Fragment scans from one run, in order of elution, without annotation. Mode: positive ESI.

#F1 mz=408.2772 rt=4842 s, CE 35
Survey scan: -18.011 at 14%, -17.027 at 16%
mz,intensity
159.117,48
265.276,68
271.272,62
314.963,53
341.239,99
358.857,100
365.866,53
367.179,92
377.454,42
389.691,52

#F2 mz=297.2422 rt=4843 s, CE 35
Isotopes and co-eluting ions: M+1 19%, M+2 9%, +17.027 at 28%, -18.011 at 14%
mz,intensity
197.160,4
237.134,4
239.294,9
261.261,5
279.253,100
288.034,3

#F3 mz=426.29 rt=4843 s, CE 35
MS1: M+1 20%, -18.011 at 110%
mz,intensity
241.124,9
319.376,9
352.060,13
365.343,8
383.320,16
390.102,10
395.146,13
407.277,16
408.137,100
409.262,11

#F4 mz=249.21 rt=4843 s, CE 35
mz,intensity
116.860,15
165.064,6
172.992,100
175.024,4
231.194,12

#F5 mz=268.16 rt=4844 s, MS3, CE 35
mz,intensity
212.064,100
252.139,5

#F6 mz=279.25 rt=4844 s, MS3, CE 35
mz,intensity
147.028,16
161.081,17
179.153,13
183.050,30
195.029,22
203.159,14
221.242,71
237.181,19
243.227,24
261.102,100

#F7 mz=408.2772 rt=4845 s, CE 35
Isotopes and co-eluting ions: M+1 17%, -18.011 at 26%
mz,intensity
175.154,14
243.045,17
251.068,15
323.308,19
336.410,13
341.374,100
359.386,14
364.434,16
390.431,83
391.337,20

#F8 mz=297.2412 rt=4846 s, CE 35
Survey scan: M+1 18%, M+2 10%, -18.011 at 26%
mz,intensity
197.006,3
210.894,3
239.251,5
261.200,5
279.221,100

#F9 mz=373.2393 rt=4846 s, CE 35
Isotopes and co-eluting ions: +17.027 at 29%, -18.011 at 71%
mz,intensity
171.045,5
265.145,23
279.314,21
310.190,6
319.123,7
322.859,7
327.291,8
337.196,18
355.361,100
364.412,10

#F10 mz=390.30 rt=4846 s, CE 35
mz,intensity
323.370,4
341.241,100
355.159,10
359.109,16
373.376,4

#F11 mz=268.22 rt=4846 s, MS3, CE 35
mz,intensity
212.140,100
252.132,8

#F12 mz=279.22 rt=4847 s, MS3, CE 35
mz,intensity
93.060,23
97.123,18
123.243,24
203.069,26
209.297,13
221.005,76
223.245,13
235.410,14
243.166,38
261.365,100

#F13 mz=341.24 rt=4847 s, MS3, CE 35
mz,intensity
245.107,4
247.122,12
323.306,100

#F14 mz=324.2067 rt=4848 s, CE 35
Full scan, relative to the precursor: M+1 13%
mz,intensity
268.155,100

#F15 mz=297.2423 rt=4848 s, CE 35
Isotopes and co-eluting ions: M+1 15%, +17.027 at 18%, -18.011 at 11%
mz,intensity
197.191,7
239.148,10
251.023,4
261.189,5
279.180,100

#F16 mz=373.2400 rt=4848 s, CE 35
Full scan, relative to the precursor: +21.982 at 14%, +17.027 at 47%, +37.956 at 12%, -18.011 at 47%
mz,intensity
116.868,20
187.193,18
211.107,40
229.990,18
265.285,29
279.150,71
327.279,37
329.343,22
337.309,57
355.206,100

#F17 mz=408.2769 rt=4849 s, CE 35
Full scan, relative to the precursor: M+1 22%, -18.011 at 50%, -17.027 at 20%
mz,intensity
219.894,27
247.283,25
300.034,30
311.894,38
323.266,14
341.228,23
362.294,42
373.197,38
390.470,100
391.205,54

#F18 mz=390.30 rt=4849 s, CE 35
mz,intensity
341.374,100
355.034,5
359.157,18
373.384,5

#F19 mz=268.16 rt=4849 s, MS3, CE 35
mz,intensity
212.052,100
252.127,5

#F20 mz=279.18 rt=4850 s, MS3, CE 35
mz,intensity
132.891,23
147.072,70
155.174,20
197.122,23
221.151,78
233.389,19
237.254,54
243.338,38
261.075,100
269.793,18

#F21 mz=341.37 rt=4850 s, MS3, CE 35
mz,intensity
231.003,5
243.242,4
305.327,4
323.279,100

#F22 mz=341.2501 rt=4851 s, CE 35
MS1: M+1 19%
mz,intensity
247.159,5
323.286,100

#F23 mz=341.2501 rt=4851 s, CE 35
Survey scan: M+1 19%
mz,intensity
307.191,5
325.229,100

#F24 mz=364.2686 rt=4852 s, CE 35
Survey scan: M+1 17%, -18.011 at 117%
mz,intensity
185.102,11
187.095,8
290.252,7
305.187,24
318.698,10
329.301,13
334.360,12
346.167,67
347.232,100
355.418,17

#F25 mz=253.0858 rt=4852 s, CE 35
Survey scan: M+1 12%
mz,intensity
149.171,17
151.002,80
157.188,11
166.197,8
175.059,8
211.155,7
217.191,29
225.183,17
234.196,9
235.206,100

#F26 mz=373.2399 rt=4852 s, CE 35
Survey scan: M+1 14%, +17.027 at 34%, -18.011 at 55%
mz,intensity
173.074,10
188.889,6
256.062,4
279.303,40
281.165,25
319.362,6
328.948,5
337.288,11
355.308,100
356.267,14

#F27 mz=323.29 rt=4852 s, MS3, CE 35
mz,intensity
104.695,7
135.118,8
168.973,15
181.249,7
183.089,19
245.230,18
247.197,19
281.192,7
295.275,18
305.325,100

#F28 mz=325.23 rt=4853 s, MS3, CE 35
mz,intensity
95.081,7
121.209,11
149.190,8
151.186,16
164.840,7
175.120,7
179.115,11
247.182,40
307.328,100
308.568,7

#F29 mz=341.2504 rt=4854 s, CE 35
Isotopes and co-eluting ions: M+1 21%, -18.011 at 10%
mz,intensity
247.228,4
323.361,100

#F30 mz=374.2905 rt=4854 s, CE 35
mz,intensity
140.875,9
203.173,6
257.942,12
316.107,8
327.383,21
336.088,21
341.383,100
345.251,13
358.975,92

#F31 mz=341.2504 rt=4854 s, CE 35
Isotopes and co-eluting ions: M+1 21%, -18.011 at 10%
mz,intensity
307.332,8
325.252,100

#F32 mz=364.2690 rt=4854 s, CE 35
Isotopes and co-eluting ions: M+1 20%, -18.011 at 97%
mz,intensity
122.869,13
180.831,14
209.220,15
211.082,32
303.087,15
305.307,49
315.362,33
346.248,100
347.156,37
350.020,16

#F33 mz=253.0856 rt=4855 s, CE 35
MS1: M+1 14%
mz,intensity
151.081,70
171.063,10
183.063,7
197.146,16
208.194,9
217.228,18
224.998,15
230.061,20
235.270,100
238.140,12

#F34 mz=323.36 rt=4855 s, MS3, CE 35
mz,intensity
166.975,15
169.062,18
178.990,23
183.259,21
195.292,13
209.191,19
245.386,19
281.301,27
295.312,20
305.211,100

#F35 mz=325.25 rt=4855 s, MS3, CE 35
mz,intensity
130.872,6
144.932,5
149.151,6
154.789,5
181.056,8
184.814,9
209.007,8
247.215,37
265.301,7
307.348,100

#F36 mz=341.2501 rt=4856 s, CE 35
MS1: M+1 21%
mz,intensity
247.146,4
323.277,100

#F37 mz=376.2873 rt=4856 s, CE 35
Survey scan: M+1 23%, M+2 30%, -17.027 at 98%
mz,intensity
169.213,19
273.320,25
322.125,32
327.229,58
330.071,29
336.911,19
340.895,61
341.656,83
345.230,32
359.001,100

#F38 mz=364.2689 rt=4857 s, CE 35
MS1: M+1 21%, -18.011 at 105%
mz,intensity
123.070,14
169.055,12
191.180,12
195.094,17
199.206,16
303.224,12
328.909,28
333.293,11
346.235,100
347.206,95

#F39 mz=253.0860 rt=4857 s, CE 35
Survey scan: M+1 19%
mz,intensity
129.100,24
151.020,95
168.931,32
174.895,25
189.066,22
207.145,25
217.098,45
225.014,30
235.244,100
238.107,54

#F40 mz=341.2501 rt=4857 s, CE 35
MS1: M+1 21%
mz,intensity
307.042,5
325.230,100

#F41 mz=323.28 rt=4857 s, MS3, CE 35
mz,intensity
135.085,12
169.051,20
183.051,41
205.156,42
245.187,20
247.366,31
277.112,12
281.309,12
295.315,21
305.226,100

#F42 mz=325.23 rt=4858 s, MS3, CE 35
mz,intensity
121.164,5
123.072,5
157.108,5
185.016,14
201.130,5
243.063,8
247.350,12
279.082,9
283.371,8
307.290,100

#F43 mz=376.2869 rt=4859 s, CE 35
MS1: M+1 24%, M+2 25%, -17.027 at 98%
mz,intensity
237.236,11
285.918,10
316.131,18
323.120,20
327.372,13
340.214,23
341.254,100
358.333,27
359.089,99
374.380,16

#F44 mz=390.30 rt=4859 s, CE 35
mz,intensity
341.306,100
355.335,3
358.999,11
372.115,3

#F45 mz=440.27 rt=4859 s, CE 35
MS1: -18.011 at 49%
mz,intensity
273.119,15
276.304,8
346.181,7
377.308,14
381.289,13
412.780,20
421.358,9
422.205,100
423.316,23
430.525,8

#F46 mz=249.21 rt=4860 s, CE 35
mz,intensity
114.899,18
172.899,100
174.880,10
206.767,4
213.118,3
227.751,7
231.154,10

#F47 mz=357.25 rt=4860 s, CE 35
mz,intensity
197.238,3
321.361,3
339.227,100

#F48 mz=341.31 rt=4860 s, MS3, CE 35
mz,intensity
147.013,3
161.002,5
323.370,100

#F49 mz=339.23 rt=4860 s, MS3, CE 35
mz,intensity
119.051,3
169.073,12
243.495,5
249.316,4
261.278,4
271.063,8
310.227,4
321.273,100
324.240,4

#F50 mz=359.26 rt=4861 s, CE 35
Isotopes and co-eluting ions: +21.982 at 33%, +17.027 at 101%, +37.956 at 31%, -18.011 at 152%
mz,intensity
247.149,5
251.198,25
265.300,15
287.353,3
341.367,100

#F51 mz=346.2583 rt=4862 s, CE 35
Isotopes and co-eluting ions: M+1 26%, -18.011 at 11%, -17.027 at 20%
mz,intensity
161.017,15
182.959,17
199.120,15
234.995,19
275.298,19
279.235,17
310.158,37
311.153,21
328.165,100
329.054,37

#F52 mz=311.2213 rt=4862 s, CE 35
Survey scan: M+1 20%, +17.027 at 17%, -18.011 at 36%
mz,intensity
225.117,4
235.271,4
253.162,3
269.215,4
275.270,22
293.164,100
293.970,4

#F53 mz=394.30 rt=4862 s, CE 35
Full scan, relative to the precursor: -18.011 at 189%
mz,intensity
151.012,16
208.059,10
245.255,24
271.315,25
316.252,7
341.383,35
345.193,9
359.041,13
376.297,66
377.456,100

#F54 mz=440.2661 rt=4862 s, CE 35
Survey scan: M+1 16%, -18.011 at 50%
mz,intensity
243.053,29
281.249,25
327.235,47
353.297,32
365.716,18
371.143,23
387.091,23
421.698,33
422.405,100
431.301,23

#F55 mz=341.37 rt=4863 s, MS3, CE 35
mz,intensity
128.950,11
135.090,27
139.163,9
187.219,15
230.954,8
233.263,31
251.550,25
257.561,9
285.241,14
323.384,100

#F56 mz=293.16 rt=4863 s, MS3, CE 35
mz,intensity
124.913,6
164.965,5
191.045,7
197.095,11
209.231,13
219.161,7
235.178,18
250.949,20
257.260,5
275.230,100

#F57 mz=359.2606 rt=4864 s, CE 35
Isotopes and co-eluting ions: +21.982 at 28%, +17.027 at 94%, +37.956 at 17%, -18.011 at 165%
mz,intensity
340.713,29
341.370,100

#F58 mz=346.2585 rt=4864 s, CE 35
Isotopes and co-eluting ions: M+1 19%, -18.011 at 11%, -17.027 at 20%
mz,intensity
140.985,14
179.106,17
211.137,26
279.256,15
293.299,36
311.336,13
315.170,21
328.310,100
329.210,68
339.193,16

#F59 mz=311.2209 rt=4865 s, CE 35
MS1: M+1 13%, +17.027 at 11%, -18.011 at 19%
mz,intensity
253.122,5
275.262,12
293.157,100

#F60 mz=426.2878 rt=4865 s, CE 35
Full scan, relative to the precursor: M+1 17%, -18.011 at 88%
mz,intensity
254.316,11
339.325,11
344.007,15
367.337,20
382.898,16
390.377,11
408.103,100
409.297,23
411.332,17
417.249,18

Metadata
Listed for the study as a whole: food metagenome, blank sample
MS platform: LTQ-FT (Thermo Fisher Scientific)
Sample: food: Yogurt; organism: food metagenome
Study: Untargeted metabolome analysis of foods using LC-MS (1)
